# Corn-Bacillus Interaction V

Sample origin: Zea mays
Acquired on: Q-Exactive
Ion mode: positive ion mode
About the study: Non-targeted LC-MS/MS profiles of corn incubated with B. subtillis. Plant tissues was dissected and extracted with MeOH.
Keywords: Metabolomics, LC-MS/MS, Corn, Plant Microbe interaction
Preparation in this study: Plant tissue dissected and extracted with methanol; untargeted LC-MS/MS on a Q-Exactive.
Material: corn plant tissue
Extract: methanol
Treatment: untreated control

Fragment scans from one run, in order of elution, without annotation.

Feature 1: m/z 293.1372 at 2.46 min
{81.0706|4.6 / 119.0864|5.2 / 121.1022|4.3 / 133.1023|5.2 / 145.1027|3.5 / 147.1179|3.6 / 151.0401|4.8 / 159.1176|7.2 / 161.0981|4.3 / 173.0978|3.5 / 175.1129|4.3 / 177.0921|4.0 / 189.0932|4.2 / 203.1087|4.3 / 228.9158|7.3 / 229.0875|4.8 / 231.1043|5.4 / 233.0829|5.1 / 235.0981|3.6 / 246.9287|3.5 / 247.0964|3.7 / 247.1346|4.7 / 249.1145|4.2 / 259.0635|3.5 / 275.1320|8.8 / 277.0722|3.6 / 277.1461|5.4 / 293.1403|100.0}

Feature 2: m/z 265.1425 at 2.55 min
{95.0859|5.8 / 107.0866|9.7 / 109.0659|10.4 / 123.0817|11.8 / 133.1030|10.9 / 145.1027|9.2 / 159.1190|10.8 / 161.0981|10.7 / 163.1126|5.7 / 175.1133|7.0 / 181.0512|8.7 / 189.1297|11.6 / 201.1290|8.7 / 203.1097|12.3 / 205.0863|7.1 / 205.1254|11.5 / 207.1038|12.3 / 219.1414|11.1 / 221.1203|9.9 / 229.1262|10.4 / 231.1048|8.7 / 231.1415|11.0 / 244.0115|13.1 / 247.0993|8.9 / 247.1364|11.1 / 249.1162|13.6 / 249.1518|12.7 / 265.1455|100.0}

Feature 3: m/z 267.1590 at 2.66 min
{93.0709|11.0 / 95.0864|13.8 / 97.0657|13.2 / 99.0451|13.0 / 101.0608|13.2 / 107.0856|17.7 / 119.0869|13.6 / 121.1012|16.8 / 123.0805|15.2 / 125.0597|24.0 / 133.1028|10.5 / 145.1033|11.8 / 149.0982|15.7 / 161.0981|11.2 / 163.1138|10.8 / 167.1068|17.5 / 175.1142|11.0 / 189.1302|12.8 / 191.1070|24.0 / 193.0841|22.3 / 205.1224|19.5 / 209.1173|100.0 / 221.1207|10.7 / 231.1416|11.9 / 249.1158|13.9 / 249.1486|33.4 / 251.1276|17.6 / 267.1620|73.2}

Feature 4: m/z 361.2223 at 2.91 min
{93.0708|3.3 / 105.0707|2.8 / 107.0864|2.4 / 121.1023|3.4 / 291.1979|2.8 / 329.1564|4.6 / 329.1932|100.0 / 330.1967|17.4 / 361.2258|49.0}

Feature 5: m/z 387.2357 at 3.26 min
{86.0974|0.9 / 89.0606|1.2 / 133.0868|0.8 / 135.0814|0.6 / 150.0796|1.0 / 387.2355|100.0}

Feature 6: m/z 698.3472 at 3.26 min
{90.1059|1.4 / 161.0636|1.8 / 219.8256|1.7 / 228.9850|1.5 / 316.9554|1.6 / 325.1761|2.9 / 396.1642|20.0 / 397.1703|2.6 / 606.5997|1.9 / 698.3472|100.0}

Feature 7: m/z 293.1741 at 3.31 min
{81.0707|14.1 / 93.0708|10.6 / 95.0860|5.3 / 107.0866|10.1 / 109.0656|5.0 / 109.1023|5.5 / 119.0868|11.2 / 121.1024|12.3 / 123.0818|11.4 / 123.1181|12.4 / 133.1021|5.7 / 137.0975|5.4 / 147.0818|4.9 / 149.0976|9.2 / 157.1027|10.0 / 159.1192|11.1 / 171.1178|4.9 / 175.1137|5.3 / 189.1298|4.9 / 229.1615|5.0 / 231.1401|5.5 / 247.1359|5.6 / 249.1509|7.3 / 275.1677|10.0 / 275.2044|12.7 / 277.1474|14.3 / 277.1836|5.6 / 293.1716|100.0}

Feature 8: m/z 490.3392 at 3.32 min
{85.0649|2.6 / 95.0858|2.7 / 107.0858|3.4 / 119.0871|3.4 / 133.1027|3.0 / 135.0821|3.0 / 140.0695|5.9 / 147.0816|2.9 / 149.0608|3.2 / 149.0970|3.2 / 159.1177|3.8 / 161.0971|2.9 / 193.1238|2.7 / 307.1003|2.7 / 309.8659|2.8 / 447.3525|5.0 / 448.3561|2.8 / 490.3362|100.0}

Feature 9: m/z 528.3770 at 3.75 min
{85.0655|2.1 / 87.0447|2.5 / 89.0598|100.0 / 90.0636|2.7 / 93.0709|2.2 / 95.0501|2.4 / 95.0861|3.7 / 97.0656|3.9 / 101.0603|4.2 / 103.0402|9.5 / 109.0664|3.8 / 109.1022|2.4 / 115.0768|13.0 / 121.1023|2.4 / 133.1019|2.4 / 137.0973|2.6 / 140.0700|8.7 / 147.1015|39.6 / 149.0617|2.2 / 151.0779|2.2 / 203.1085|3.3 / 205.1449|5.8 / 206.1510|2.8 / 219.1042|2.3 / 317.1855|2.2 / 327.1607|2.3 / 447.3537|9.0 / 448.3548|2.8}

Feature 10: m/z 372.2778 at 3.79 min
{150.0775|100.0 / 151.0818|8.4 / 355.1951|2.6 / 372.2763|18.3}

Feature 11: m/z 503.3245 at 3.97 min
{81.0708|1.6 / 93.0709|1.5 / 95.0865|2.1 / 103.0402|1.9 / 105.0709|0.7 / 107.0867|2.0 / 109.1025|1.4 / 119.0873|1.7 / 121.1026|1.5 / 123.1183|1.5 / 131.0867|0.7 / 133.1028|1.5 / 135.0822|1.6 / 135.1187|1.3 / 145.1026|1.2 / 147.1187|1.5 / 157.1024|0.7 / 159.1190|1.4 / 161.0982|1.3 / 163.1138|0.7 / 173.1350|1.5 / 175.1143|1.3 / 187.1498|1.0 / 189.1659|1.3 / 199.1506|0.7 / 447.3568|1.7 / 449.3117|0.7 / 503.3199|100.0}

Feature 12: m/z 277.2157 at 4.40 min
{79.0551|15.6 / 80.9486|19.7 / 81.0700|43.7 / 91.0544|27.0 / 93.0698|40.8 / 95.0855|53.8 / 105.0699|31.2 / 107.0856|42.7 / 109.1012|35.7 / 117.0711|15.3 / 119.0867|15.5 / 121.1011|48.1 / 123.1183|15.9 / 133.1013|27.7 / 135.1167|41.1 / 137.0598|100.0 / 147.1187|13.8 / 149.0254|21.5 / 149.1342|20.4 / 151.1133|13.8 / 159.1187|19.0 / 161.0980|13.7 / 161.1348|18.0 / 219.0607|17.3 / 231.1420|15.1 / 233.1360|20.5 / 235.1686|31.5 / 259.1365|14.0}

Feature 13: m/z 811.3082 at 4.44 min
{409.1120|2.5 / 409.1623|34.6 / 410.1737|6.9 / 425.0549|3.6 / 425.1364|100.0 / 426.1401|23.9 / 427.1350|7.5}

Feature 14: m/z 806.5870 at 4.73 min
{87.0440|4.2 / 89.0598|55.2 / 90.0639|2.2 / 103.0752|3.4 / 115.0766|2.1 / 117.0912|4.7 / 133.0860|100.0 / 134.0894|7.7 / 191.1280|14.5 / 249.1738|2.6 / 447.3477|3.2}

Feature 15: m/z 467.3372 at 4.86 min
{81.0700|7.7 / 89.0598|10.8 / 93.0710|5.0 / 95.0856|11.7 / 105.0700|6.6 / 107.0856|10.1 / 109.1012|11.7 / 119.0855|8.8 / 121.1011|11.5 / 123.0817|5.0 / 123.1183|7.3 / 133.0863|7.1 / 133.1011|7.8 / 135.0820|5.7 / 135.1170|9.7 / 145.1010|6.7 / 147.1168|7.5 / 149.1345|4.7 / 157.1031|6.1 / 159.1190|9.9 / 171.1195|4.9 / 173.1325|9.1 / 187.1146|5.2 / 189.1299|5.2 / 199.1146|5.2 / 201.1278|8.8 / 447.3469|8.4 / 467.3355|100.0}

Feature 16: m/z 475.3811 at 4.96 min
{81.0701|37.2 / 83.0858|20.7 / 89.0599|40.2 / 93.0699|17.9 / 95.0855|44.4 / 97.1012|19.7 / 103.0392|21.0 / 105.0699|20.2 / 107.0856|36.2 / 109.1013|40.8 / 119.0856|36.2 / 121.0649|19.8 / 121.1013|37.7 / 123.1169|29.8 / 133.0861|37.0 / 133.1012|24.4 / 135.0822|18.8 / 135.1167|23.4 / 147.1170|21.9 / 159.1170|20.5 / 173.1350|18.3 / 175.1507|17.5 / 253.2174|16.7 / 315.2317|39.3 / 447.3457|23.8 / 457.3705|45.5 / 458.3800|19.8 / 475.3869|100.0}

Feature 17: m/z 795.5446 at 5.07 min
{794.5405|0.5 / 795.5446|100.0}

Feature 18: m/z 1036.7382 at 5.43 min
{103.0753|15.7 / 115.0754|3.1 / 117.0910|12.0 / 131.0703|100.0 / 132.0736|6.5 / 175.1329|5.0 / 189.1121|5.7 / 447.3468|5.5}

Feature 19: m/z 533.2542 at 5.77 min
{177.0545|1.9 / 213.0757|5.6 / 269.1379|1.3 / 456.2306|1.4 / 471.1902|1.4 / 471.2627|2.3 / 485.2065|1.3 / 486.2010|2.2 / 487.2567|2.9 / 488.2596|1.3 / 500.2199|8.8 / 501.2246|4.7 / 505.2603|3.7 / 506.2668|1.2 / 514.2348|1.6 / 515.2438|61.1 / 516.2470|27.5 / 517.2513|4.4 / 533.2545|100.0}
